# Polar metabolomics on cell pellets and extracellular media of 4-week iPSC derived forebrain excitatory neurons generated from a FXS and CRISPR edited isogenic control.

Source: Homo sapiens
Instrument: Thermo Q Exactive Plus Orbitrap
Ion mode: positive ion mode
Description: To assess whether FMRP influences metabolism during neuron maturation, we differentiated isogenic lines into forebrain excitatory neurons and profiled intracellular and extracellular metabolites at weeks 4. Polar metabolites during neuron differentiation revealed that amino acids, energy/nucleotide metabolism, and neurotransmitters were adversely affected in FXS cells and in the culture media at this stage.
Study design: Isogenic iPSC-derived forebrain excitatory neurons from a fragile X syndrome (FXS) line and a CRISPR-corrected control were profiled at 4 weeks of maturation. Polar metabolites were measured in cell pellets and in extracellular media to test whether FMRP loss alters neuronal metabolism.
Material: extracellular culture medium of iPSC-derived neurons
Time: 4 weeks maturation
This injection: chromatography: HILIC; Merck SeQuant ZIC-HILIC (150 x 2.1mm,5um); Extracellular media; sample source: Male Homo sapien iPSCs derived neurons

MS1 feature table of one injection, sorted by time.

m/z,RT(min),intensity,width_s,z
192.160,2.54,3.7e5,10,-
188.128,2.54,1.2e5,35,-
188.071,2.54,1.0e5,7,-
460.160,2.54,7.1e4,15,-
201.160,2.54,6.4e4,67,-
145.076,2.54,5.5e4,10,-
103.132,2.54,4.7e4,19,-
174.149,2.56,1.4e5,40,-
460.218,2.56,1.2e5,6,-
256.175,2.56,1.2e5,9,-
453.344,2.56,1.2e5,9,-
313.097,2.56,7.6e4,6,-
137.046,2.56,5.8e4,9,-
178.036,2.56,4.0e4,19,-
225.196,2.56,3.5e4,14,-
340.259,2.59,1.5e5,12,-
194.081,2.59,1.5e5,6,-
198.149,2.59,1.3e5,32,-
142.123,2.59,1.2e5,93,-
307.115,2.59,7.6e4,6,-
140.107,2.59,7.4e4,49,-
140.071,2.59,6.2e4,29,-
216.160,2.59,5.6e4,10,-
132.066,2.59,4.8e4,26,-
257.150,2.59,4.1e4,17,-
144.048,2.61,2.7e5,9,-
354.145,2.61,2.4e5,16,-
173.071,2.61,2.3e5,10,-
368.425,2.61,1.9e5,77,-
296.135,2.61,1.3e5,12,1
155.118,2.61,1.0e5,36,-
272.186,2.61,9.8e4,12,-
146.154,2.61,8.1e4,14,-
133.086,2.61,7.0e4,12,-
89.060,2.61,6.8e4,25,-
212.033,2.61,6.5e4,12,-
198.124,2.61,6.4e4,42,-
230.139,2.61,3.4e4,16,-
83.050,2.61,3.3e4,9,-
227.175,2.63,2.3e5,20,-
144.928,2.63,1.7e5,12,-
153.102,2.63,9.2e4,87,-
146.165,2.63,8.2e4,10,-
405.199,2.63,6.8e4,17,-
532.118,2.63,6.5e4,7,-
268.149,2.63,6.4e4,16,-
176.093,2.63,5.8e4,45,-
510.136,2.66,1.4e5,17,-
255.145,2.66,8.9e4,16,-
89.108,2.66,7.7e4,13,-
99.067,2.66,5.3e4,35,-
208.097,2.66,3.1e4,7,-
181.026,2.68,3.2e5,10,-
244.098,2.68,3.2e5,28,1
387.180,2.68,1.9e5,6,-
198.053,2.68,1.1e5,9,-
222.053,2.68,1.0e5,9,-
143.082,2.71,1.4e5,43,-
155.082,2.71,1.1e5,46,-
236.165,2.71,5.7e4,51,-
130.098,2.71,5.5e4,32,-
228.123,2.71,5.4e4,36,-
162.103,2.71,4.2e4,14,-
74.099,2.71,3.9e4,14,-
200.165,2.71,3.3e4,12,-
267.145,2.73,4.5e5,19,-
250.051,2.73,3.4e5,17,-
444.066,2.73,2.9e5,43,1
208.154,2.73,2.3e5,13,-
360.128,2.73,1.3e5,10,-
466.047,2.73,7.7e4,13,-
865.141,2.73,6.9e4,17,-
135.067,2.73,6.4e4,32,-
127.050,2.76,8.0e4,45,-
110.097,2.76,6.9e4,53,-
155.093,2.76,6.4e4,26,-
490.160,2.76,4.5e4,17,-
174.055,2.76,3.9e4,13,-
133.064,2.76,3.7e4,17,-
138.091,2.78,1.5e5,17,-
485.092,2.78,5.5e4,16,-
146.118,2.78,5.5e4,29,-
192.123,2.78,5.2e4,13,-
212.087,2.78,4.9e4,14,-
135.117,2.78,4.7e4,35,-
200.184,2.80,1.4e5,156,-
242.284,2.80,1.4e5,25,-
84.056,2.80,9.1e4,59,-
124.040,2.80,7.4e4,67,-
133.076,2.80,6.6e4,27,-
221.074,2.80,5.3e4,13,-
158.165,2.80,5.2e4,26,-
137.046,2.80,4.5e4,14,-
74.061,2.83,4.3e5,6,-
267.174,2.83,3.9e5,36,-
179.126,2.83,2.5e5,45,-
212.085,2.83,5.8e4,30,-
200.237,2.83,5.2e4,77,-
147.055,2.83,5.2e4,33,-
297.243,2.83,4.9e4,49,-
156.150,2.83,3.5e4,10,-
207.101,2.85,2.2e5,25,-
202.108,2.85,2.0e5,26,-
204.088,2.85,1.7e5,46,-
438.057,2.85,1.1e5,27,-
206.025,2.85,8.3e4,14,-
181.097,2.85,7.8e4,62,-
158.060,2.85,7.5e4,10,-
178.072,2.85,6.6e4,65,-
191.093,2.85,6.6e4,80,-
142.061,2.85,5.5e4,81,-
156.042,2.85,5.1e4,13,-
133.086,2.85,5.1e4,12,-
196.108,2.85,5.1e4,20,-
87.045,2.85,4.3e4,55,-
204.124,2.85,4.1e4,14,-
151.096,2.88,3.0e5,16,-
132.045,2.88,1.1e5,7,-
460.040,2.88,7.3e4,29,-
399.845,2.88,6.9e4,27,-
269.100,2.88,6.0e4,61,-
128.144,2.88,6.0e4,39,-
268.104,2.88,5.5e4,25,-
353.207,2.88,4.9e4,12,-
168.123,2.88,4.7e4,12,-
172.112,2.88,4.2e4,100,-
116.082,2.88,3.9e4,10,-
220.083,2.88,3.8e4,22,-
173.092,2.88,3.5e4,14,-
100.025,2.90,2.2e5,27,-
251.185,2.90,1.3e5,155,-
663.453,2.90,7.8e4,27,-
532.439,2.90,6.6e4,46,-
141.077,2.90,6.6e4,45,-
184.133,2.90,5.7e4,64,-
150.055,2.90,5.4e4,17,-
328.296,2.90,5.3e4,26,-
453.344,2.90,4.7e4,9,-
286.310,2.90,4.5e4,20,-
290.124,2.90,3.7e4,36,-
800.199,2.92,3.8e5,20,-
206.139,2.92,3.1e5,29,-
621.210,2.92,2.7e5,24,1
194.085,2.92,2.3e5,40,-
127.123,2.92,1.7e5,14,-
119.036,2.92,9.8e4,22,-
463.110,2.92,7.7e4,38,-
159.157,2.92,6.5e4,56,-
268.177,2.92,6.3e4,14,-
280.121,2.92,5.9e4,12,-
708.511,2.92,5.5e4,38,-
162.076,2.92,5.5e4,13,-
112.040,2.92,5.2e4,36,-
183.113,2.92,4.0e4,16,-
364.142,2.92,3.9e4,10,-
330.060,2.95,2.2e5,23,-
137.071,2.95,1.1e5,71,-
71.049,2.95,9.6e4,17,-
82.066,2.95,7.9e4,132,-
108.056,2.95,6.5e4,91,-
168.102,2.95,5.5e4,70,-
83.050,2.95,5.5e4,23,-
325.179,2.95,4.5e4,14,-
127.062,2.95,4.4e4,36,-
200.128,2.95,4.3e4,48,-
471.147,2.97,3.6e5,6,-
137.065,2.97,2.7e5,29,-
445.223,2.97,1.4e5,12,-
71.050,2.97,9.8e4,7,-
140.038,2.97,9.7e4,33,-
161.071,2.97,8.4e4,14,-
91.095,2.97,7.6e4,36,-
73.312,2.97,7.2e4,14,-
398.232,2.97,7.0e4,110,-
283.123,2.97,6.7e4,19,-
98.984,2.97,6.5e4,29,-
163.087,2.97,5.7e4,26,-
150.128,2.97,5.6e4,62,-
377.229,2.97,5.4e4,20,-
197.129,2.97,5.0e4,16,-
98.982,2.97,4.5e4,22,-
283.165,2.97,4.1e4,22,-
489.158,3.00,2.4e5,42,-
178.098,3.00,7.1e4,45,-
400.361,3.00,7.0e4,19,-
859.132,3.00,7.0e4,29,-
129.055,3.00,6.6e4,71,-
634.174,3.00,6.1e4,29,-
213.094,3.00,5.5e4,43,-
130.065,3.00,5.1e4,13,-
189.114,3.00,5.1e4,12,-
257.150,3.00,4.9e4,30,-
286.238,3.00,4.6e4,22,-
906.257,3.00,4.3e4,17,-
478.079,3.02,2.5e5,29,1
102.055,3.02,1.0e5,77,-
155.069,3.02,9.6e4,12,-
801.200,3.02,8.5e4,20,-
845.164,3.02,6.2e4,30,-
122.060,3.02,5.0e4,32,-
207.124,3.02,4.4e4,22,-
224.105,3.04,2.9e5,16,-
212.165,3.04,5.7e4,19,-
399.839,3.04,5.4e4,7,-
215.158,3.04,5.1e4,75,-
400.080,3.07,4.5e5,24,-
611.189,3.07,2.2e5,32,-
400.066,3.07,2.1e5,26,-
823.182,3.07,9.0e4,22,-
228.146,3.07,6.3e4,83,-
136.112,3.07,5.5e4,51,-
103.131,3.07,5.3e4,25,-
490.159,3.07,4.9e4,13,-
460.039,3.07,4.6e4,19,-
194.129,3.07,4.1e4,20,-
400.355,3.07,3.6e4,10,-
643.192,3.09,1.4e5,33,-
200.201,3.09,4.3e4,10,-
91.241,3.09,3.5e4,17,-
181.108,3.12,1.4e5,27,-
326.280,3.12,3.9e4,20,-
223.169,3.12,3.7e4,35,-
843.160,3.14,4.4e5,35,1
178.109,3.14,2.1e5,17,-
190.050,3.14,1.2e5,36,-
146.060,3.14,8.6e4,17,-
214.099,3.14,7.3e4,56,-
228.123,3.14,6.9e4,19,-
174.055,3.14,4.1e4,7,-
157.170,3.16,4.5e5,32,-
196.119,3.16,2.9e5,17,-
123.050,3.16,9.6e4,12,-
776.138,3.16,6.8e4,13,-
798.120,3.16,6.5e4,12,-
369.428,3.16,4.3e4,26,-
221.074,3.16,4.2e4,38,-
150.091,3.16,4.1e4,13,-
907.259,3.16,3.8e4,12,-
197.092,3.16,3.5e4,10,-
124.053,3.19,1.8e5,6,-
633.172,3.19,1.8e5,35,-
106.053,3.19,1.3e5,101,-
120.048,3.19,1.1e5,13,-
402.212,3.19,1.0e5,42,-
865.141,3.19,5.9e4,10,-
199.176,3.19,3.2e4,12,-
164.082,3.21,2.3e5,13,-
216.124,3.21,5.3e4,44,-
485.092,3.21,4.6e4,12,-
119.061,3.24,1.1e5,13,-
185.129,3.24,5.2e4,58,-
212.085,3.24,4.6e4,28,-
105.070,3.24,4.0e4,65,-
190.107,3.26,1.9e5,51,-
237.135,3.26,8.2e4,13,-
399.027,3.26,7.7e4,16,-
218.175,3.26,6.8e4,13,-
315.112,3.26,5.0e4,12,-
353.207,3.26,4.2e4,9,-
220.108,3.26,3.8e4,13,-
189.123,3.26,3.5e4,12,-
166.123,3.26,3.1e4,38,-
97.040,3.28,1.8e5,16,-
235.119,3.28,1.1e5,13,-
128.107,3.28,9.7e4,70,-
229.118,3.28,5.0e4,42,-
536.165,3.28,3.6e4,41,-
161.092,3.28,3.5e4,38,-
150.027,3.28,3.0e4,12,-
202.144,3.28,2.9e4,10,-
174.113,3.31,9.9e4,16,-
153.066,3.31,6.6e4,29,-
466.047,3.31,6.3e4,16,-
532.439,3.31,4.3e4,22,-
283.122,3.31,4.0e4,22,-
436.342,3.31,3.5e4,12,-
286.958,3.31,3.1e4,17,-
139.098,3.33,7.6e4,23,-
168.090,3.33,5.0e4,9,-
200.165,3.33,4.1e4,36,-
200.201,3.33,3.6e4,19,-
211.108,3.36,3.9e4,17,-
220.083,3.36,2.6e4,6,-
316.176,3.38,4.9e4,10,-
215.103,3.38,4.4e4,31,-
205.109,3.38,3.9e4,17,-
94.046,3.38,3.1e4,13,-
170.118,3.41,1.6e5,17,-
250.093,3.41,5.0e4,16,-
107.086,3.41,3.2e4,13,-
279.102,3.41,2.6e4,13,-
263.096,3.43,2.5e5,15,-
168.946,3.43,6.3e4,33,-
89.055,3.43,4.6e4,59,-
252.025,3.43,4.2e4,76,-
150.092,3.43,4.0e4,17,-
182.118,3.43,3.6e4,9,-
206.025,3.43,3.6e4,23,-
244.060,3.45,4.6e4,20,-
124.042,3.45,3.7e4,54,-
531.408,3.45,3.7e4,26,-
204.124,3.45,3.4e4,7,-
155.093,3.45,3.4e4,10,-
189.114,3.45,3.0e4,10,-
164.107,3.45,2.9e4,20,-
133.101,3.48,3.6e4,17,-
175.090,3.48,2.9e4,20,-
296.052,3.50,5.7e4,77,-
184.097,3.50,5.6e4,23,-
274.910,3.50,4.5e4,63,-
141.077,3.50,3.5e4,28,-
197.104,3.53,1.4e5,15,-
234.918,3.53,7.3e4,79,-
212.105,3.53,3.9e4,10,-
192.102,3.53,3.7e4,64,-
118.069,3.53,3.2e4,9,-
149.071,3.55,1.4e5,29,-
288.155,3.55,9.9e4,16,-
130.050,3.55,4.2e4,15,-
254.175,3.55,2.6e4,9,-
192.138,3.55,2.6e4,10,-
96.081,3.60,3.1e5,67,-
212.033,3.60,9.9e4,81,-
128.090,3.60,3.6e4,13,-
256.264,3.60,3.1e4,15,-
123.081,3.60,2.9e4,15,-
238.180,3.60,2.6e4,17,-
252.109,3.62,5.7e4,15,-
244.933,3.62,3.5e4,20,-
162.113,3.62,3.2e4,10,-
201.123,3.62,2.8e4,13,-
906.257,3.62,2.6e4,28,-
187.098,3.62,2.6e4,15,-
121.040,3.65,1.9e5,16,-
143.082,3.65,1.5e5,110,-
306.072,3.65,4.1e4,19,-
204.049,3.65,2.5e4,9,-
139.050,3.67,1.8e5,19,-
170.072,3.67,1.7e5,15,-
170.065,3.67,6.5e4,15,-
369.428,3.67,4.0e4,39,-
436.342,3.70,4.0e4,16,-
400.887,3.70,3.5e4,17,-
850.784,3.70,2.7e4,7,-
213.094,3.72,3.6e4,23,-
326.280,3.72,3.5e4,52,-
377.229,3.72,3.1e4,12,-
222.149,3.72,2.9e4,12,-
196.078,3.75,2.2e5,12,-
135.064,3.75,1.3e5,13,-
193.098,3.75,9.2e4,12,-
208.133,3.75,7.2e4,31,-
195.081,3.75,6.9e4,12,-
99.075,3.75,5.5e4,45,-
347.141,3.75,5.5e4,10,-
244.154,3.75,5.4e4,16,-
134.118,3.75,5.1e4,31,-
187.144,3.75,4.8e4,58,-
832.239,3.75,4.4e4,13,-
196.108,3.75,3.8e4,22,-
250.892,3.75,3.5e4,23,-
209.165,3.75,3.3e4,16,-
382.877,3.75,3.3e4,22,-
158.093,3.75,2.7e4,10,-
171.078,3.77,1.6e5,13,-
274.055,3.77,8.9e4,12,-
146.027,3.77,6.9e4,15,-
137.046,3.77,6.7e4,16,-
229.155,3.77,6.4e4,29,-
159.100,3.77,5.8e4,107,-
106.066,3.77,5.4e4,32,-
154.061,3.77,4.4e4,29,-
87.045,3.77,4.1e4,41,-
183.088,3.77,4.1e4,10,-
758.221,3.77,2.9e4,7,-
124.076,3.79,3.0e5,13,-
96.064,3.79,3.0e4,10,-
155.093,3.79,3.0e4,9,-
170.154,3.82,6.2e4,12,-
112.040,3.82,5.0e4,86,-
94.046,3.82,4.3e4,13,-
89.055,3.82,4.0e4,51,-
117.091,3.82,3.6e4,25,-
531.408,3.82,3.5e4,28,-
93.045,3.82,3.0e4,16,-
113.071,3.84,4.5e5,23,-
186.076,3.84,4.4e4,17,-
340.394,3.84,4.1e4,22,-
186.944,3.84,3.5e4,29,-
192.138,3.84,3.4e4,28,-
209.154,3.84,3.4e4,16,-
179.118,3.84,3.3e4,12,-
220.056,3.87,8.5e4,13,-
122.060,3.87,8.3e4,16,-
237.164,3.87,4.6e4,32,-
271.075,3.87,4.3e4,12,-
111.044,3.87,4.2e4,65,-
137.059,3.87,3.4e4,29,-
111.075,3.87,3.0e4,19,-
377.145,3.89,6.6e4,20,-
